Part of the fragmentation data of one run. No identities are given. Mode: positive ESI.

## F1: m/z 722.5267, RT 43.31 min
ProductMz|Height
184.0423|999
185.0025|175
705.5586|587
706.3076|22

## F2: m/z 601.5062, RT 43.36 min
ProductMz|Height
203.2162|45
204.1296|37
240.2482|21
263.2643|39
265.2468|67
269.2222|45
270.2025|76
271.2624|38
313.2720|592
314.2878|999
315.2679|566
319.2466|59
527.5134|22

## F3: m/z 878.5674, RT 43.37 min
ProductMz|Height
183.9426|219
371.1090|86
444.4326|69
505.4594|200
534.1400|144
575.7526|115
577.7278|70
603.4838|96
605.6841|80
613.5836|165
617.6364|78
618.5726|109
619.5465|84
625.6594|126
650.7130|65
675.1184|125
706.6287|131
707.6102|69
732.9734|61
737.6224|108
769.4773|64
780.8081|176
784.4006|109
791.5996|189
820.6575|573
832.3220|71
844.8115|87
860.6083|999

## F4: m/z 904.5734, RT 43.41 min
ProductMz|Height
457.4467|194
472.4089|193
555.4175|191
572.4556|303
577.4802|486
599.5884|914
603.6380|253
608.4342|214
618.5242|159
625.4061|238
627.5090|295
632.7624|191
650.6588|201
682.7600|171
719.6359|155
740.7073|172
782.7812|144
792.1818|185
817.6499|233
819.2056|208
841.6373|146
844.6111|200
846.5837|328
859.5684|143
868.5408|190
886.8540|999
887.5850|320
904.5720|429

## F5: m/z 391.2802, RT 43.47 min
ProductMz|Height
71.1039|67
113.0932|333
149.0245|822
166.9910|220
261.1447|145
279.1200|999
346.0061|47
373.2787|96
374.2543|22

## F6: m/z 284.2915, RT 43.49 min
ProductMz|Height
97.1066|51
110.9088|33
125.1696|29
145.1423|36
151.0076|36
166.1628|82
186.1666|37
193.0362|161
201.1740|34
202.1802|53
203.0424|35
211.1272|53
212.1235|38
214.2219|38
221.1252|34
223.2805|41
224.1848|130
225.0684|115
226.1308|71
228.2393|60
239.1913|191
242.0813|181
243.2503|46
249.2248|61
252.0155|26
266.2675|681
267.0440|999
267.7718|59

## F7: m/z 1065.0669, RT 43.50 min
ProductMz|Height
427.3867|185
442.1622|276
457.1398|188
473.0582|186
498.3929|785
500.5342|192
573.1645|587
574.0472|188
575.6648|209
580.2825|260
594.4476|206
601.0283|999
719.6421|270
753.3258|400
783.3237|252
784.7347|317
809.4082|375
846.4281|153
876.9508|152
898.7579|303
918.4857|148
1004.9269|160
1006.2213|167
1006.8340|244
1007.7720|212
1022.6486|361
1030.0723|360
1047.6276|293

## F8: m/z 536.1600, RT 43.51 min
ProductMz|Height
149.0439|338
167.0544|135
184.0725|31
221.0828|91
223.0621|86
239.0932|59
281.0494|490
297.0807|21
299.0599|999
341.0160|63
344.9743|125
359.0262|153
415.0343|529
503.1045|87
517.4749|29

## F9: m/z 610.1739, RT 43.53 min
ProductMz|Height
104.1063|62
124.9991|22
149.0438|140
167.0544|51
184.0720|999
185.0756|171
221.0827|212
225.0412|24
239.0932|150
268.9753|20
281.0491|101
285.0079|337
299.0596|191
344.9741|57
355.0675|732
400.9820|84
415.0339|65
418.9928|80
591.4523|31

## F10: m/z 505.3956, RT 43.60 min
ProductMz|Height
119.0254|179
137.0337|124
155.2041|148
175.2032|96
183.9898|96
204.9549|226
249.1836|226
256.1924|477
282.9164|115
299.0072|125
317.2808|216
334.1877|128
349.2018|214
364.3023|137
403.4425|253
417.2039|304
442.3986|138
443.4818|91
446.2935|795
447.3150|401
448.1311|164
449.3161|113
459.3947|109
460.3186|398
477.3438|145
486.5514|147
487.4737|640
489.1451|999

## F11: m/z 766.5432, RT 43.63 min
ProductMz|Height
184.0947|307
364.3245|25
382.1959|229
385.3027|24
403.3077|29
549.5043|999
550.2485|40
577.6305|45
625.5825|270
707.6342|32
748.5725|89
749.5863|22

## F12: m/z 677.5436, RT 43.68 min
ProductMz|Height
184.0722|999
185.0758|270
186.0764|117

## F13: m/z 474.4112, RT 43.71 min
ProductMz|Height
175.0875|20
211.9710|20
257.1003|786
257.8008|40
264.2586|26
338.2732|115
339.2807|107
393.2332|43
416.2908|37
418.1829|42
429.2524|34
439.3271|718
456.4392|170
457.2995|999
458.1865|20

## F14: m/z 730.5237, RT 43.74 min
ProductMz|Height
183.9831|999
184.9872|304
186.0041|134
337.2812|21
338.2310|24
712.4824|45

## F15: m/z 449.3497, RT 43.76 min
ProductMz|Height
85.0603|235
99.0538|132
100.0807|87
101.1298|20
136.9546|22
141.0500|554
142.0242|443
143.1514|86
149.1053|37
155.0022|91
193.0178|44
211.0404|23
289.1603|255
290.1616|547
291.0853|523
307.1130|70
308.1646|356
309.1365|435
313.2126|999
314.2466|77
368.1173|21
393.2708|24
431.4142|52
449.3519|36

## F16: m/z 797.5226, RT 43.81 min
ProductMz|Height
95.0850|49
98.9839|29
109.1001|29
117.0696|30
119.0851|28
124.9993|59
131.0837|24
145.0993|39
157.0997|27
171.1156|28
184.0720|999
185.0753|123
187.1467|29
197.1314|20
199.1468|25
201.1607|26
213.1631|31
215.1779|22
295.2403|32
313.2500|155
313.2722|141
369.2759|174
387.2883|33
625.5195|31

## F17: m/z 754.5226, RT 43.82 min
ProductMz|Height
184.0031|999
185.0013|257
186.0189|102
362.3018|24
537.4924|75
736.5361|33

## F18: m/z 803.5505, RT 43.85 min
ProductMz|Height
184.0037|502
185.0080|60
203.1701|47
204.1573|48
219.1245|999
220.1219|749
221.0889|181
506.2646|22
561.1459|36
562.2859|60
600.5354|39
631.5811|38
673.6809|23
674.4897|22
729.4806|35
730.5322|132
784.6296|67
785.6587|343
786.5098|665

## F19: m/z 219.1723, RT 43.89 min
ProductMz|Height
83.0564|40
89.1236|228
121.0507|21
123.0651|40
136.1516|137
145.1423|999
149.0709|229
159.0643|87
160.1071|83
163.1765|552
177.1702|182
201.1208|369
203.1594|712
204.0766|234

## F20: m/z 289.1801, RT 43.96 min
ProductMz|Height
97.0816|73
106.1012|190
135.0188|43
171.1079|75
173.1109|56
177.0043|57
184.1647|70
187.0905|37
188.2109|58
197.1591|54
205.1753|190
206.1344|40
215.1349|67
218.9913|63
221.2314|34
227.2318|147
229.1217|252
232.1588|189
233.0178|118
236.2815|55
243.1123|63
244.1109|54
246.1912|45
247.1739|199
253.2696|78
254.0851|96
271.2610|999
272.2692|154

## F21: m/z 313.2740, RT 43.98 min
ProductMz|Height
67.0948|44
83.1059|243
85.0904|111
95.0545|356
97.1302|212
99.1302|36
109.0371|296
111.0563|90
121.1328|31
123.0557|215
125.1647|99
137.0282|198
139.0841|45
151.1217|88
165.0526|67
183.1260|38
205.0504|66
219.1630|44
221.1550|161
237.1450|59
239.1581|910
253.2153|107
257.1994|999
271.1305|34
277.2206|34
281.2361|41
295.1843|368
296.1983|35

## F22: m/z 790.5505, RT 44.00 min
ProductMz|Height
183.9936|851
185.0681|64
185.9857|43
198.9161|30
478.2549|41
496.3487|512
535.2391|22
552.4331|21
575.5391|77
576.4884|35
601.6100|29
605.5651|999
618.5406|35
637.7208|20
649.5164|415
692.6063|29
730.1093|20
731.5250|31
747.6193|20
758.5546|22
772.6101|419
773.6276|43

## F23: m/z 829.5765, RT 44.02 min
ProductMz|Height
106.8881|36
113.9958|32
135.8552|26
184.0720|999
185.0751|107
194.8860|25
218.0189|27
219.1727|705
237.1718|27
335.2773|24
515.6205|27
682.3259|33
769.7946|23

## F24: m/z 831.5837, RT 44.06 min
ProductMz|Height
184.0324|320
185.0605|76
203.0815|67
204.1865|32
219.1224|999
220.1287|675
221.2210|126
451.5506|25
504.4406|25
505.1688|34
545.3716|24
561.5415|29
600.5558|84
603.5134|34
645.6451|35
646.5764|131
662.6031|26
674.3947|34
686.5403|54
687.4165|23
690.6318|56
744.6571|34
757.4812|24
771.5618|155
772.5571|59
786.6398|44
813.5891|222
814.5286|28

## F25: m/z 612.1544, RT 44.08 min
ProductMz|Height
136.0501|25
149.0448|65
167.0546|32
184.0716|72
201.9132|27
221.0836|46
223.0621|657
225.0407|205
226.2314|23
265.0284|27
281.0486|474
285.0076|230
285.9998|32
287.0044|29
297.0814|48
299.0596|803
355.0674|999
356.0704|75
357.0651|198
402.9776|43
403.9431|22
409.8216|24
420.9781|35
503.9988|25
509.2154|27
509.2896|26
536.7845|26
575.4644|29

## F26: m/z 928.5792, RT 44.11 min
ProductMz|Height
331.2683|76
471.3545|84
520.4699|85
585.3145|85
589.1248|82
601.3831|130
605.5912|79
607.5996|73
620.6170|72
623.7062|142
625.5698|117
626.5612|84
628.5948|116
631.4526|145
646.1066|82
651.5923|180
734.6289|498
742.5352|139
747.4061|100
798.3976|84
813.5193|136
852.7224|101
868.4844|99
870.7241|78
883.1801|107
884.3354|104
910.7498|999
911.9801|161

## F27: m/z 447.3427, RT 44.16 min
ProductMz|Height
85.0733|193
99.0938|193
141.0553|814
149.0306|31
289.0559|999
307.1408|370

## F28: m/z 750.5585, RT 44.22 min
ProductMz|Height
184.0396|214
478.2956|144
496.3383|999
497.1696|22
691.3987|42
732.4952|38

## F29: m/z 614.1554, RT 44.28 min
ProductMz|Height
281.0162|82
282.0289|34
283.0717|61
297.0628|100
298.0509|70
299.0246|130
300.0858|32
301.0342|51
327.3160|31
355.0777|54
356.0816|24
357.0959|116
372.2364|23
373.0877|56
374.9467|37
595.5649|30
597.0389|999

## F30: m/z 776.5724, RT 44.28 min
ProductMz|Height
183.9797|405
504.2880|440
522.3185|999
523.2161|23
635.5405|57
758.5522|86

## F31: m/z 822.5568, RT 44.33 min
ProductMz|Height
183.9884|132
496.3228|161
575.5060|93
637.5649|104
804.5444|999
805.5653|22

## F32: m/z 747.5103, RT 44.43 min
ProductMz|Height
153.0942|26
184.0482|470
185.0746|51
313.2454|36
337.3269|53
362.2711|61
363.2705|55
386.2852|29
420.2404|42
435.3471|22
467.4088|32
477.3811|20
494.3179|37
496.4720|53
497.4956|53
508.2962|21
575.4796|999
576.4717|56
584.3872|41
617.6979|28
625.8783|49
649.7439|58
683.7325|25
688.2566|54
689.4287|62
729.5992|167
738.4823|27

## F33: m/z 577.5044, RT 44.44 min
ProductMz|Height
124.0796|133
135.1304|147
136.0726|203
137.1299|158
149.1306|190
150.1593|163
152.1048|136
162.1740|151
163.0901|211
175.1252|162
176.0906|191
221.2070|151
235.2303|149
239.2031|544
240.2379|515
241.2519|230
245.1874|129
246.2929|224
247.2558|142
263.2453|904
264.2314|999
265.1972|414
319.2323|495
320.3424|941
321.2050|821
503.4322|586
521.5530|258
559.4903|236

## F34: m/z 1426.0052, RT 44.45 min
ProductMz|Height
496.4427|34
497.2704|33
647.5662|27
650.5428|113
675.6412|546
676.6623|232
678.5210|821
690.6787|149
692.3593|86
697.4468|28
703.6643|48
704.4813|34
724.7288|55
746.7969|30
748.6021|999
749.5019|38
750.7716|468
751.6115|455
762.6969|162
763.6265|26
764.5935|126
765.9863|71
932.8757|158
933.7332|772
934.7545|759
1018.6512|34
1173.9672|63
1367.0957|141

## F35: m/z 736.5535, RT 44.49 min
ProductMz|Height
184.0131|833
185.0540|148
186.0441|61
549.4940|24
551.5846|52
595.4839|823
677.6461|42
678.5834|999
718.6892|143

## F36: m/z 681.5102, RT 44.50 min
ProductMz|Height
124.9992|27
184.0722|999
185.0757|371
186.0764|325
187.0799|48

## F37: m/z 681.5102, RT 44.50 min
ProductMz|Height
183.9795|999
184.9820|469
185.9928|389
187.0472|48

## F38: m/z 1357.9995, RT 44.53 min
ProductMz|Height
678.5270|743
679.5228|999
680.5178|383
692.5277|96
693.5275|139
694.5238|57
861.5864|32
862.5864|64
863.5551|26
1297.9802|25
1298.9548|36

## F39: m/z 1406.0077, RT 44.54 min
ProductMz|Height
678.5100|846
679.5701|30
692.5239|124
728.4686|999
729.2970|43
742.5052|139
861.5186|43
911.5651|56
1346.9525|44

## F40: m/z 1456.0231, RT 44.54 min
ProductMz|Height
678.5189|756
679.4805|32
692.5312|102
728.6339|78
778.5388|999
779.5530|21
792.6067|138
861.6553|33
961.5768|59
1397.0427|50

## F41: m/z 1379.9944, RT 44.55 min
ProductMz|Height
678.5086|867
692.5314|150
701.7028|57
702.5228|999
703.4214|23
716.5271|157
861.6788|71
885.5613|48
1320.9823|70

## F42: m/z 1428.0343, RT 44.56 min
ProductMz|Height
478.3845|45
496.2894|229
678.4872|999
679.5270|29
692.4825|103
749.5938|54
750.5234|962
764.6017|133
861.5441|46
933.7072|57
1173.8308|64
1369.0074|73

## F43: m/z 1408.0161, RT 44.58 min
ProductMz|Height
678.5097|572
679.5104|776
680.5009|471
692.5507|94
693.5103|122
694.6033|54
728.5405|561
729.5248|999
730.5270|692
742.5002|60
743.5460|133
744.5399|112
861.6040|23
862.7681|56
863.6249|33
911.8553|36
912.7086|51
913.6772|67
1349.0461|56

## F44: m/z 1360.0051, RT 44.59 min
ProductMz|Height
124.9991|41
184.0721|999
185.0756|221
186.0762|128
680.5079|21

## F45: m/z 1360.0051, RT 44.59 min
ProductMz|Height
678.5453|303
679.5634|817
680.5359|999
681.5319|591
682.5189|161
692.6171|42
693.5242|95
694.5312|137
695.5254|86
696.7085|25
862.6566|31
863.6167|64
864.5918|47
865.5773|20
1300.0261|39
1300.9703|46

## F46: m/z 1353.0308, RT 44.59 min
ProductMz|Height
657.5277|20
675.5392|610
678.5406|710
689.6275|39
692.5173|74
861.5702|999
862.5144|32

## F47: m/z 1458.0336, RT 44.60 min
ProductMz|Height
98.9837|35
124.9991|111
184.0722|999
185.0756|141
186.0768|31

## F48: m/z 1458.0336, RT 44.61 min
ProductMz|Height
678.5287|464
679.4885|776
680.5521|482
692.5549|91
693.6208|87
694.6539|24
728.4518|36
729.4862|24
730.5297|55
778.6082|587
779.5503|999
780.6504|705
793.6195|156
794.6364|137
861.8679|44
904.7163|25
961.5758|28
962.6163|34
963.5950|42
1399.2246|82

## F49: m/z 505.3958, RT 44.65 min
ProductMz|Height
217.2061|146
223.1236|125
237.0666|151
262.1887|122
281.1081|197
283.0481|227
291.2106|124
335.3004|122
343.1302|292
356.1994|140
385.1292|170
388.2260|183
401.3024|161
407.2765|131
417.2986|163
442.2839|130
445.4519|240
448.1711|155
460.4394|202
461.4487|141
470.6601|129
471.4597|173
483.1346|160
486.8026|211
487.4598|999
488.3794|559
489.1257|723
496.4027|300

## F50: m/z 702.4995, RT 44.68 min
ProductMz|Height
183.9945|999
518.5478|31
519.4454|45
641.4186|21
642.4521|209
643.4509|389

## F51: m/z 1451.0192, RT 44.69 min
ProductMz|Height
508.1166|34
590.4380|28
678.5488|488
679.4723|391
680.2831|35
692.6193|100
693.5372|95
700.9567|27
701.5720|56
722.5398|40
729.7368|28
748.5226|24
750.2927|20
755.5185|36
772.5351|693
773.5338|999
774.1627|37
787.7421|82
803.4781|46
862.6824|64
955.5393|43
956.7144|42
1111.9160|39
1113.0553|51
1174.6635|23
1176.7629|59
1198.8368|80
1391.9429|94

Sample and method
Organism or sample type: Mus musculus
Method: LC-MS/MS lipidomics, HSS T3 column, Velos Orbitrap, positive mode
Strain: C57BL/6J
Material: lung
Dataset: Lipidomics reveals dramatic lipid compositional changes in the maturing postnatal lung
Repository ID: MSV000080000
